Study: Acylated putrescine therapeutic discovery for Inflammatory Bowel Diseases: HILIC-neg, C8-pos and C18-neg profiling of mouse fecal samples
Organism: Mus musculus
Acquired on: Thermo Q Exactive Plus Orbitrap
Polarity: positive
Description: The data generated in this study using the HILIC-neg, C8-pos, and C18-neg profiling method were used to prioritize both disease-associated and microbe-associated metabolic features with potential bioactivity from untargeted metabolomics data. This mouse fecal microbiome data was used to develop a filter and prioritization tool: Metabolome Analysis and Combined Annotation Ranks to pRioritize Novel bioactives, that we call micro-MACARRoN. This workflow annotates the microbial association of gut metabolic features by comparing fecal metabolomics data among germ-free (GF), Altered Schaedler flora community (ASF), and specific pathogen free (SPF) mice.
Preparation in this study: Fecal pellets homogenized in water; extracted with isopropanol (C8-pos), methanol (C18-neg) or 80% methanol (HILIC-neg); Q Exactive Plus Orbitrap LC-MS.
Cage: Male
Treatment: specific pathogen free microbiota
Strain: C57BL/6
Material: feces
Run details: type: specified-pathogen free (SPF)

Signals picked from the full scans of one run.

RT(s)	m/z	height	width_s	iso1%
21	449.153	6.0e5	13	23
28	238.067	2.7e5	14	-
29	237.074	6.3e5	14	-
34	252.045	1.2e6	3	11
34	319.149	5.3e5	4	17
35	276.084	1.2e6	2	-
35	258.073	3.4e5	2	-
35	458.222	2.3e5	2	23
35	316.079	2.3e5	2	-
35	453.100	7.6e5	2	16
35	303.154	7.1e5	3	12
35	585.142	5.4e5	2	23
35	333.165	4.6e5	3	12
35	309.137	3.1e5	3	-
35	269.160	2.1e5	6	-
35	569.168	4.0e5	4	26
35	564.213	3.4e5	5	27
35	527.157	3.3e5	3	-
35	287.116	2.3e5	4	-
35	491.246	2.2e5	2	-
36	296.065	9.3e5	2	-
36	301.150	9.0e5	5	12
36	254.113	2.8e5	6	-
36	321.058	7.8e5	5	11
36	437.126	7.0e5	5	16
36	237.134	5.5e5	5	-
36	432.171	5.4e5	5	-
36	242.101	4.5e5	9	-
36	314.120	4.4e5	5	-
36	522.202	4.2e5	4	23
36	266.095	4.0e5	4	-
36	378.200	3.8e5	3	-
36	378.175	3.1e5	6	-
36	287.159	3.1e5	6	-
36	288.107	2.7e5	5	-
36	427.135	2.6e5	2	-
36	332.131	2.4e5	6	-
36	241.129	2.4e5	6	-
36	299.120	2.2e5	5	-
36	305.084	9.2e5	5	-
36	393.168	7.0e5	4	31
36	406.131	6.0e5	5	-
36	422.105	5.3e5	5	-
36	327.116	3.6e5	5	-
36	371.181	3.6e5	5	-
36	300.128	3.4e5	5	-
36	383.115	3.4e5	5	-
36	494.177	3.2e5	3	-
36	256.118	3.1e5	9	-
36	293.063	2.3e5	6	-
36	365.104	2.3e5	5	-
36	271.165	6.0e5	5	-
36	310.128	4.4e5	5	-
36	245.149	4.2e5	5	-
36	301.175	2.8e5	3	-
36	300.105	2.7e5	5	-
36	305.134	2.5e5	6	-
36	274.139	2.3e5	5	-
37	267.134	1.0e6	7	-
37	257.149	3.4e5	8	-
37	373.196	2.8e5	5	-
37	276.155	2.4e5	5	-
37	370.197	2.3e5	5	-
37	267.144	2.2e5	4	-
37	269.149	1.2e6	5	16
37	327.095	1.1e6	4	18
37	354.202	9.0e5	8	18
37	281.185	7.9e5	5	-
37	277.089	6.6e5	5	-
37	313.175	6.5e5	5	-
37	230.186	6.0e5	4	-
37	435.192	5.8e5	4	-
37	428.148	5.3e5	4	-
37	277.068	5.1e5	4	-
37	254.102	5.0e5	7	-
37	377.173	4.2e5	4	-
37	254.186	4.2e5	4	-
37	245.160	4.1e5	4	-
37	248.149	4.0e5	5	-
37	302.121	3.8e5	5	-
37	343.186	3.7e5	5	-
37	355.186	3.6e5	8	-
37	223.144	3.6e5	7	-
37	330.154	3.5e5	5	-
37	314.159	3.4e5	5	-
37	283.140	3.4e5	6	-
37	389.191	3.3e5	5	-
37	456.170	2.8e5	3	-
37	255.145	2.8e5	5	-
37	359.265	2.6e5	5	-
37	511.292	2.5e5	4	-
37	312.104	2.4e5	5	-
37	234.133	2.2e5	5	-
37	317.149	1.1e6	6	29
37	326.207	9.8e5	8	17
37	255.134	7.9e5	9	-
37	259.128	7.5e5	5	-
37	239.139	7.1e5	9	-
37	299.160	7.1e5	5	-
37	253.154	7.0e5	7	-
